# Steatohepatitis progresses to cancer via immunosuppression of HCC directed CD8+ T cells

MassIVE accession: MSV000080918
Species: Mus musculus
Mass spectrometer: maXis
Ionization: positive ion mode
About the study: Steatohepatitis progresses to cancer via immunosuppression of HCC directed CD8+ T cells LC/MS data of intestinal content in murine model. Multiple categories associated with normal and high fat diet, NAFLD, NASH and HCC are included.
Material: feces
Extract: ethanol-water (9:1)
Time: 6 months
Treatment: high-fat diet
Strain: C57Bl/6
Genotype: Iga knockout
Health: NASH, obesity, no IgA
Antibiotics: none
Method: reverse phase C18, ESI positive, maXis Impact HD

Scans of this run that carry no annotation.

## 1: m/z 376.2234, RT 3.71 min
120.0798 (32), 132.0967 (5), 187.1499 (6), 202.1271 (6), 215.1193 (7), 215.1450 (7), 217.1251 (11), 229.0678 (5), 229.1139 (7), 229.1544 (100), 230.1572 (18), 243.1144 (8), 245.1301 (49), 246.1257 (7), 248.0903 (6), 275.2024 (10), 355.1901 (7), 357.1612 (6), 357.2230 (10), 360.2051 (5), 374.2173 (12), 376.2243 (76)

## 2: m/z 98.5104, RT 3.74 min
87.0002 (17), 96.0081 (42), 98.5095 (100)

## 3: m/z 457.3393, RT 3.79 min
86.0945 (56), 87.0965 (9), 116.0689 (21), 120.0811 (10), 129.1042 (8), 136.0745 (14), 185.1647 (49), 199.1811 (24), 213.1606 (52), 214.1582 (12), 219.1521 (8), 227.1765 (15), 229.1550 (8), 245.1869 (86), 246.1924 (17), 247.0486 (8), 326.2444 (47), 327.2491 (14), 341.1698 (15), 358.2767 (9), 455.3170 (9), 457.3409 (100)

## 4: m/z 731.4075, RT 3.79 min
86.0944 (38), 120.0788 (15), 132.0819 (13), 136.0746 (13), 143.1168 (16), 197.1318 (20), 215.1392 (52), 223.1447 (14), 276.1360 (21), 300.1707 (13), 330.1486 (15), 361.2237 (13), 362.2140 (30), 370.2147 (17), 389.2162 (18), 472.2581 (14), 517.2866 (27), 518.2736 (18), 728.3531 (15), 729.3627 (21), 729.9011 (21), 731.4088 (100)

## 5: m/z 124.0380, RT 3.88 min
78.0319 (7), 81.0695 (6), 84.9566 (9), 113.9642 (22), 114.9652 (6), 115.0035 (6), 116.9622 (7), 124.0379 (100)

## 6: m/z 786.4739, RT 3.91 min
86.0945 (13), 165.1262 (9), 183.1099 (13), 197.1261 (10), 200.1404 (58), 201.1406 (18), 216.1005 (23), 228.1325 (55), 229.1375 (10), 311.1740 (9), 329.1773 (14), 341.2203 (44), 342.2235 (12), 394.2327 (11), 428.2537 (14), 452.2576 (12), 556.3109 (17), 557.3022 (10), 669.3935 (24), 783.3691 (14), 784.3475 (9), 786.4720 (100)

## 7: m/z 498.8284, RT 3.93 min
86.0946 (69), 101.1037 (24), 104.1058 (71), 120.0816 (45), 136.0739 (43), 184.0712 (74), 187.1413 (53), 213.1209 (25), 215.1372 (77), 217.0854 (20), 242.1475 (48), 244.1663 (66), 245.1712 (19), 253.1927 (22), 313.1859 (51), 314.1854 (39), 328.2265 (31), 357.2583 (20), 496.2242 (26), 496.2933 (42), 497.3060 (38), 498.8268 (100)

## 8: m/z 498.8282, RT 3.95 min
86.0942 (24), 110.0716 (12), 120.0788 (21), 136.0763 (17), 142.1236 (16), 143.1164 (18), 159.0947 (13), 184.0652 (17), 185.1589 (12), 187.1433 (76), 188.1451 (13), 191.1169 (13), 215.1396 (26), 242.1440 (18), 257.1890 (12), 313.1903 (23), 391.7571 (14), 495.8001 (22), 496.2966 (33), 497.2360 (39), 497.3016 (19), 498.8307 (100)

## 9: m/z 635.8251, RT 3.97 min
129.0711 (28), 130.0590 (38), 159.0920 (42), 173.1248 (27), 199.0933 (24), 200.1373 (30), 201.1224 (38), 202.1235 (33), 212.1035 (29), 215.1418 (33), 228.1393 (31), 229.1579 (36), 247.1054 (45), 261.1669 (30), 314.1543 (35), 344.1838 (38), 367.1710 (31), 502.5876 (24), 632.3010 (24), 632.3438 (29), 633.3295 (57), 635.8203 (100)

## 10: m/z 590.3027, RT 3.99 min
84.0768 (13), 120.0792 (19), 130.0652 (10), 155.1195 (12), 159.0924 (16), 183.1458 (7), 203.1269 (9), 213.1227 (100), 214.1244 (17), 228.1125 (9), 231.1130 (13), 244.1275 (8), 284.1438 (8), 360.1974 (13), 423.8999 (36), 424.2412 (29), 493.7877 (39), 494.2875 (10), 562.2375 (7), 587.8327 (8), 588.3365 (8), 590.3010 (76)

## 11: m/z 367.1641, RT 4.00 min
155.0893 (3), 182.1242 (2), 207.1717 (2), 225.0747 (3), 239.1636 (2), 257.1601 (2), 257.1902 (3), 270.1093 (34), 271.1158 (2), 294.0087 (2), 303.2317 (2), 331.1880 (3), 332.1469 (2), 347.1768 (2), 348.1925 (2), 349.2397 (5), 350.2369 (3), 352.1466 (2), 360.1835 (3), 365.1460 (6), 365.1870 (5), 367.1643 (100)

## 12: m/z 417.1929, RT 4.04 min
86.0949 (18), 121.1021 (12), 126.1277 (13), 195.1039 (11), 239.1573 (12), 299.1420 (9), 301.2170 (18), 315.1903 (9), 317.2076 (34), 318.2107 (11), 319.1840 (11), 319.2234 (100), 320.2248 (8), 335.2192 (27), 353.2107 (9), 361.1588 (12), 399.1828 (27), 401.2365 (12), 415.1798 (10), 415.2050 (11), 415.2447 (17), 417.1956 (22)

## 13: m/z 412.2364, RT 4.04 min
109.0998 (19), 113.0931 (15), 137.1345 (20), 158.0951 (17), 175.1481 (14), 179.0772 (15), 179.1445 (21), 231.1575 (13), 277.2142 (23), 279.2314 (100), 280.2253 (20), 285.1640 (13), 295.2297 (88), 296.2292 (19), 297.1862 (21), 317.2067 (14), 329.1711 (13), 362.8762 (17), 393.2275 (13), 394.2167 (21), 395.2037 (14), 395.2928 (14)

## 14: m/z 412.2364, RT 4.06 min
81.0680 (20), 127.0920 (21), 131.0861 (19), 153.0947 (17), 165.1289 (24), 179.1442 (22), 189.1132 (19), 209.1583 (18), 277.2179 (51), 279.2346 (100), 280.2338 (17), 293.2142 (21), 295.2253 (86), 317.2139 (33), 359.1793 (19), 377.2786 (19), 390.1250 (20), 402.2012 (20), 410.2281 (23), 410.2455 (25), 410.3159 (16), 412.2314 (30)

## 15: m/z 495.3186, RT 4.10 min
106.0632 (4), 116.0693 (4), 120.0782 (7), 126.0200 (7), 129.1015 (5), 156.1408 (8), 184.0744 (13), 184.1306 (6), 213.1239 (100), 214.1265 (10), 283.2050 (4), 304.1656 (4), 312.1931 (16), 313.1911 (4), 451.1705 (5), 462.2661 (3), 493.2948 (4)

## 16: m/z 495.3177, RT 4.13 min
85.0647 (3), 116.0709 (6), 147.0821 (7), 156.1384 (4), 184.0721 (12), 184.1342 (6), 197.1280 (4), 203.1366 (4), 213.1228 (100), 214.1295 (6), 229.0299 (4), 235.1156 (4), 237.1568 (4), 303.2219 (3), 359.8671 (3), 379.1629 (4), 402.2373 (4), 427.4906 (4), 451.1685 (9), 462.2783 (5), 470.1425 (4), 480.2790 (7)

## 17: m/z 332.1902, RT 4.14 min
95.0814 (20), 120.0813 (26), 131.0834 (17), 173.1367 (23), 191.1440 (24), 201.1313 (14), 209.1535 (50), 217.0851 (13), 219.1365 (52), 237.1460 (28), 238.1570 (15), 255.1566 (30), 256.1685 (17), 267.1751 (25), 269.1177 (16), 295.2018 (14), 314.1818 (14), 315.1286 (12), 315.1607 (53), 315.1862 (25), 316.1642 (15), 332.1904 (100)

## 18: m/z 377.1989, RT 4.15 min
86.0925 (16), 99.0832 (30), 121.1017 (29), 123.0786 (15), 125.0636 (14), 125.0884 (15), 150.0948 (24), 151.1106 (21), 153.1066 (16), 163.1044 (20), 164.1112 (24), 179.1413 (63), 189.1082 (30), 227.1256 (21), 229.1220 (14), 245.1373 (53), 246.1395 (24), 277.2149 (100), 278.2169 (30), 295.2252 (50), 296.2246 (21), 377.1969 (21)

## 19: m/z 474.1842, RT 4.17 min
211.0623 (7), 213.1177 (6), 229.0730 (6), 229.1564 (7), 247.0885 (15), 253.1130 (10), 263.0701 (5), 269.1057 (7), 271.1223 (6), 285.1305 (5), 287.1164 (19), 333.1779 (13), 351.1837 (58), 352.1931 (9), 369.1962 (28), 370.2021 (5), 387.2064 (9), 433.1535 (29), 451.1666 (100), 452.1732 (15), 453.1645 (8), 472.3386 (7)

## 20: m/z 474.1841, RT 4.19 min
86.0943 (7), 116.0704 (5), 213.1225 (6), 235.0983 (4), 245.1813 (5), 253.1127 (13), 269.1057 (8), 271.1202 (8), 273.0950 (7), 287.1141 (9), 333.1724 (17), 351.1854 (34), 352.1906 (6), 369.1936 (34), 370.1978 (12), 433.1575 (24), 434.1620 (8), 451.1669 (100), 452.1703 (18), 453.1586 (7), 472.2326 (4), 472.2888 (4)

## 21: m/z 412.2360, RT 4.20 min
81.0648 (14), 86.0937 (19), 106.0681 (12), 111.0754 (14), 116.0700 (15), 136.0734 (17), 148.1201 (16), 161.1346 (19), 173.1287 (12), 193.0884 (14), 224.0862 (15), 277.2242 (39), 279.2325 (100), 288.1281 (14), 295.2213 (45), 301.2598 (14), 313.2374 (26), 317.2237 (16), 351.1797 (13), 377.1884 (20), 379.2126 (13), 396.2617 (15)

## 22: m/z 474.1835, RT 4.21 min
86.0887 (6), 213.1186 (8), 217.0717 (7), 217.1114 (6), 229.1530 (6), 253.1103 (5), 255.0910 (6), 271.1189 (13), 287.1167 (10), 333.1722 (13), 351.1866 (39), 352.1875 (16), 357.2242 (5), 369.1962 (36), 419.2062 (5), 433.1601 (29), 434.1549 (8), 451.1664 (100), 452.1748 (18), 454.2363 (8), 472.2882 (6), 472.3250 (6)

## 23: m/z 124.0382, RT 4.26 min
83.9709 (5), 88.0357 (5), 113.9598 (4), 124.0373 (100)

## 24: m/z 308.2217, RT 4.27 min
159.0801 (5), 163.0692 (7), 172.1220 (6), 225.1623 (7), 228.1217 (7), 246.2265 (11), 246.9445 (6), 252.0588 (6), 260.1400 (6), 262.2163 (8), 271.1333 (8), 271.1719 (7), 272.1191 (7), 274.0075 (6), 275.2043 (6), 281.1846 (8), 289.1735 (6), 290.2083 (17), 291.1995 (6), 297.0888 (7), 306.2097 (6), 308.2241 (100)

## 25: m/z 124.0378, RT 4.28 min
80.0478 (5), 99.9471 (4), 113.9626 (8), 124.0386 (100)

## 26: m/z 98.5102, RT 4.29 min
87.0023 (64), 87.5037 (11), 96.0051 (20), 98.5101 (100)

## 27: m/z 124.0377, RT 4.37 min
80.0458 (5), 113.9613 (21), 124.0376 (100)

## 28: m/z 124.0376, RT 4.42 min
80.0466 (6), 90.0134 (4), 107.0506 (5), 113.9616 (7), 117.9591 (5), 124.0369 (100)

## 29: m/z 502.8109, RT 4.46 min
120.0783 (18), 169.1068 (9), 175.1162 (14), 187.1440 (50), 188.1487 (13), 199.1807 (11), 215.1390 (48), 249.1214 (11), 277.1189 (9), 285.0881 (10), 328.2191 (14), 333.2297 (13), 367.1545 (12), 387.2504 (10), 395.7353 (9), 409.2487 (14), 485.2332 (10), 500.2107 (11), 500.2509 (10), 500.3723 (10), 501.2831 (9), 502.8110 (100)

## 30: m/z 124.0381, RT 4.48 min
105.0138 (2), 113.9630 (13), 116.9707 (2), 124.0372 (100)

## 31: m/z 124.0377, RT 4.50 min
84.9549 (4), 99.9452 (6), 124.0383 (100)

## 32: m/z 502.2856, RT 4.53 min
102.0511 (8), 104.0527 (8), 114.0593 (7), 136.0679 (8), 144.0821 (22), 161.1080 (8), 201.1088 (9), 229.0810 (7), 229.1071 (12), 235.1140 (8), 264.0939 (8), 274.1937 (15), 275.1910 (7), 342.1944 (11), 348.2146 (7), 371.2538 (17), 389.2771 (9), 421.6939 (7), 499.2733 (12), 500.2134 (9), 500.2818 (13), 502.2880 (100)

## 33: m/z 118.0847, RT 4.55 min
117.0607 (10), 118.0853 (100)

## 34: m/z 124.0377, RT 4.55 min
78.0315 (7), 80.0475 (6), 99.9469 (10), 113.9628 (4), 124.0369 (100)

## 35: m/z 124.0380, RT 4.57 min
94.0697 (6), 109.0275 (6), 116.9717 (5), 124.0378 (100)

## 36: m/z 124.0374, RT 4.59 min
80.0508 (6), 107.0666 (4), 108.9568 (6), 113.9603 (6), 124.0389 (100)

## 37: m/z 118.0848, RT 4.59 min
117.0645 (11), 117.0870 (7), 118.0190 (17), 118.0494 (15), 118.0849 (100), 118.1340 (6)

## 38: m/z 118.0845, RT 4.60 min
115.0195 (14), 118.0844 (100)

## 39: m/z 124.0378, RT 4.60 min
80.0451 (6), 100.9459 (5), 113.9676 (7), 124.0374 (100)

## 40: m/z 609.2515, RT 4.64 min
180.1015 (10), 204.0874 (7), 393.2184 (11), 411.2181 (33), 412.2196 (7), 429.2310 (54), 430.2380 (21), 447.2390 (53), 448.2420 (13), 465.2530 (21), 509.1937 (8), 527.2003 (50), 528.1917 (12), 545.2083 (42), 546.2094 (27), 547.2156 (8), 563.1635 (12), 563.2219 (100), 564.2267 (28), 568.2219 (32), 586.2322 (42), 587.2386 (15)

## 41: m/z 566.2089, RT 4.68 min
355.2650 (8), 393.2082 (13), 394.2100 (6), 409.2097 (17), 411.2186 (30), 412.2262 (11), 427.2172 (52), 428.2189 (18), 429.2342 (29), 445.2264 (56), 446.2306 (16), 447.2419 (20), 448.2475 (8), 463.2428 (9), 509.1904 (10), 525.1864 (31), 527.1970 (38), 528.2083 (9), 543.1920 (100), 544.1996 (19), 545.2109 (70), 546.2089 (15)

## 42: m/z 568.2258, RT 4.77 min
393.2119 (17), 394.2081 (4), 411.2208 (34), 412.2218 (9), 429.2321 (22), 430.2322 (7), 447.2414 (17), 448.2477 (6), 465.2490 (7), 491.1756 (4), 509.1866 (11), 510.1914 (5), 527.2000 (50), 528.2011 (11), 529.1965 (4), 545.1387 (4), 545.2085 (100), 546.2119 (19), 547.2144 (5), 568.2282 (4)

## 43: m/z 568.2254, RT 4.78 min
393.2110 (15), 394.2137 (3), 411.2223 (41), 412.2264 (8), 429.2328 (35), 430.2377 (6), 447.2441 (18), 448.2433 (7), 465.2545 (11), 491.1803 (5), 509.1877 (11), 527.2017 (51), 528.2015 (13), 529.2027 (6), 545.2095 (100), 546.2172 (15), 547.2067 (8)

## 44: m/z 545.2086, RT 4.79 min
121.0820 (8), 171.1131 (10), 191.1059 (9), 355.2635 (51), 356.2624 (9), 373.2723 (15), 389.1448 (8), 393.2093 (22), 409.1799 (30), 410.1890 (13), 411.2253 (46), 412.2210 (9), 427.1900 (22), 428.1995 (8), 429.2324 (45), 445.2036 (10), 447.2454 (19), 448.2478 (18), 509.2058 (13), 527.2007 (65), 543.1762 (25), 545.2070 (100)

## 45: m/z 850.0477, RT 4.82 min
175.9847 (4), 355.2633 (5), 360.2178 (5), 363.2231 (3), 373.2768 (4), 543.9682 (5), 675.9882 (9), 807.8815 (3), 807.9997 (100), 809.0010 (15), 810.0110 (4), 850.0466 (41)

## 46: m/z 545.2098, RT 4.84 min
261.1840 (21), 301.2150 (24), 355.2617 (70), 373.2781 (21), 393.2152 (37), 409.1786 (52), 410.1944 (26), 411.2250 (97), 412.2227 (40), 412.2957 (21), 427.2019 (27), 429.2285 (87), 429.2950 (41), 430.2252 (22), 447.2483 (37), 448.2527 (30), 491.1817 (22), 509.1892 (26), 527.1923 (63), 528.2125 (27), 543.1746 (49), 545.2053 (100)

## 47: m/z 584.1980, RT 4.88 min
86.0948 (9), 389.1547 (12), 392.1515 (8), 393.2059 (11), 407.1726 (11), 408.1664 (10), 409.1831 (60), 410.1858 (24), 411.2220 (10), 425.1765 (12), 427.1945 (40), 428.1952 (11), 445.2045 (16), 447.2461 (10), 507.1577 (11), 525.1656 (28), 543.1711 (100), 544.1754 (29), 545.2083 (17), 561.1797 (53), 562.1791 (17), 563.1891 (11)

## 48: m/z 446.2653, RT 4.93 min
85.0246 (8), 110.1035 (9), 147.0270 (9), 159.0813 (11), 198.0826 (8), 213.1494 (8), 245.0647 (9), 249.1602 (8), 298.1366 (8), 303.2087 (13), 347.2698 (8), 349.2166 (18), 371.2605 (12), 385.2672 (10), 391.2589 (11), 408.2514 (8), 409.2773 (9), 429.3004 (9), 431.3295 (9), 443.7605 (13), 444.2987 (25), 446.2624 (100)

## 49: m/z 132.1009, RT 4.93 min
84.9595 (7), 86.0939 (73), 87.0452 (4), 88.0100 (9), 90.0537 (9), 97.0120 (8), 113.9624 (15), 121.9672 (11), 132.1009 (100)

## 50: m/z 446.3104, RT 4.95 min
83.0840 (8), 85.0274 (12), 107.0829 (8), 121.0988 (16), 123.0793 (9), 129.0514 (10), 144.1000 (16), 145.0990 (8), 159.1136 (10), 161.1016 (7), 227.0879 (12), 231.0424 (6), 235.1314 (7), 265.1756 (7), 312.0698 (6), 349.2080 (20), 411.2879 (13), 413.2703 (6), 431.3233 (9), 443.9376 (6), 444.2977 (81), 446.3113 (100)

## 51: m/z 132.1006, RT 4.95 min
86.0930 (70), 107.9461 (11), 114.9548 (10), 121.9401 (5), 123.9709 (6), 132.1012 (100)

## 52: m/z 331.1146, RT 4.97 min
81.0645 (6), 95.0844 (6), 121.1000 (9), 149.0565 (7), 191.0937 (8), 192.9948 (7), 195.0770 (7), 195.1383 (6), 226.2261 (7), 226.9863 (6), 234.8508 (8), 241.1936 (7), 244.0213 (7), 249.1147 (6), 265.2406 (7), 268.0873 (10), 276.2065 (6), 277.2227 (9), 312.1392 (6), 319.6635 (7), 329.1553 (8), 331.1143 (100)

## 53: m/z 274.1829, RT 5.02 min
111.1152 (13), 113.0426 (13), 127.0720 (22), 128.0562 (12), 133.0979 (17), 145.0292 (26), 147.1144 (16), 154.1220 (15), 165.0224 (12), 169.1027 (19), 205.1066 (13), 211.1141 (20), 211.9839 (12), 213.0938 (14), 229.1459 (30), 241.1349 (12), 255.2142 (14), 257.1173 (12), 257.1593 (100), 270.0546 (13), 272.0721 (12), 274.1869 (60)

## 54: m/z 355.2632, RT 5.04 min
81.0676 (15), 119.0852 (27), 131.0841 (38), 137.0955 (18), 139.0748 (15), 140.1441 (11), 145.1031 (14), 147.1184 (12), 154.0805 (12), 159.1184 (17), 161.1329 (13), 169.0997 (18), 195.1203 (11), 199.1485 (17), 219.1814 (14), 255.2079 (12), 262.1762 (11), 289.2106 (17), 299.2058 (28), 339.2209 (11), 353.2332 (100), 355.2649 (98)

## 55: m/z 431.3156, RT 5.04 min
145.1018 (17), 147.1144 (12), 149.1307 (10), 155.0911 (8), 159.1134 (9), 171.1128 (14), 189.1631 (9), 199.1494 (19), 201.1231 (10), 213.1651 (9), 221.1479 (10), 227.1776 (12), 241.1907 (12), 255.2096 (10), 355.2627 (22), 399.3282 (19), 413.3078 (100), 414.3110 (24), 417.2833 (8), 417.3431 (20), 429.2586 (13), 431.3202 (91)

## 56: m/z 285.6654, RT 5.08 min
145.0975 (20), 171.1163 (14), 177.0857 (15), 183.1015 (15), 190.0923 (20), 191.1059 (12), 197.0559 (14), 197.1127 (23), 205.1091 (16), 207.0506 (13), 215.1207 (58), 224.1245 (73), 233.1353 (22), 242.0287 (14), 242.1357 (100), 251.1450 (63), 260.1472 (82), 261.1616 (15), 263.1512 (31), 271.1241 (26), 272.1541 (59), 274.1684 (17)

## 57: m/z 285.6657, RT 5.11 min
95.0817 (9), 133.0990 (14), 152.0694 (10), 183.1049 (8), 184.0985 (13), 185.0891 (12), 206.1159 (15), 215.1199 (58), 218.1299 (11), 224.1247 (100), 233.1301 (88), 242.1370 (40), 245.1429 (10), 251.1420 (76), 254.1490 (10), 260.1469 (55), 261.1492 (10), 263.1561 (39), 269.1045 (12), 272.1560 (45), 274.1564 (41), 283.1609 (14)

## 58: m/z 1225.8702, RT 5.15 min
159.1154 (4), 337.2517 (8), 355.2642 (66), 356.2656 (19), 371.2622 (5), 373.2742 (100), 374.2780 (17), 391.2832 (18), 392.2867 (6), 409.2870 (5), 799.5670 (3), 800.5775 (3), 817.5839 (59), 818.5851 (27), 819.5825 (9)

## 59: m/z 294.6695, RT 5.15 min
113.9627 (100), 115.9636 (19), 131.9721 (59), 133.9744 (24), 154.9915 (36), 159.1147 (17), 176.0740 (16), 199.1476 (28), 205.0957 (41), 209.1347 (22), 214.0997 (71), 223.1062 (57), 226.1103 (16), 232.1116 (31), 233.1429 (23), 235.1217 (21), 244.1238 (44), 254.1451 (24), 264.1317 (37), 277.2188 (19), 282.1432 (44), 292.7328 (22)

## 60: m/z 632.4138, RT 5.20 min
84.0791 (14), 145.0981 (14), 147.1175 (13), 159.1167 (28), 213.1639 (13), 254.1997 (14), 295.2364 (15), 355.2602 (74), 356.2650 (17), 373.2658 (17), 375.2831 (20), 411.2193 (32), 429.2334 (70), 430.2287 (13), 431.2391 (13), 447.2379 (76), 448.2482 (21), 465.2564 (82), 466.2523 (20), 467.2670 (15), 483.2701 (23), 632.4172 (100)

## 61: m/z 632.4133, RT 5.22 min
161.1294 (15), 179.1029 (14), 199.1834 (11), 354.2346 (14), 355.2631 (62), 356.2661 (50), 358.2642 (11), 373.2717 (31), 392.2625 (11), 411.2207 (36), 412.2242 (23), 425.2723 (12), 429.2306 (46), 434.2356 (12), 447.2408 (74), 448.2456 (19), 465.2495 (47), 466.2644 (13), 483.2706 (20), 614.4572 (10), 629.2374 (10), 632.4109 (100)

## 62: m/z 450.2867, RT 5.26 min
85.0265 (17), 125.0573 (8), 134.0237 (7), 148.1207 (7), 188.1576 (9), 224.1320 (7), 281.1391 (7), 309.2085 (11), 355.2687 (7), 371.2663 (8), 395.2977 (9), 398.3107 (7), 413.3000 (20), 415.2340 (7), 415.2989 (10), 431.3158 (29), 435.2860 (7), 447.2347 (7), 447.2758 (12), 448.2714 (23), 448.3115 (7), 450.2832 (100)

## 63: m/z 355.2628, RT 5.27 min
93.0669 (13), 109.0995 (15), 115.0901 (11), 128.0730 (11), 131.0840 (13), 137.0934 (10), 145.0662 (9), 145.0970 (13), 147.1152 (24), 159.1153 (13), 169.0998 (14), 190.1702 (9), 201.1701 (9), 239.1710 (11), 245.1543 (9), 252.2326 (9), 267.1735 (9), 271.1647 (10), 308.2110 (9), 339.7467 (9), 353.2416 (16), 355.2649 (100)
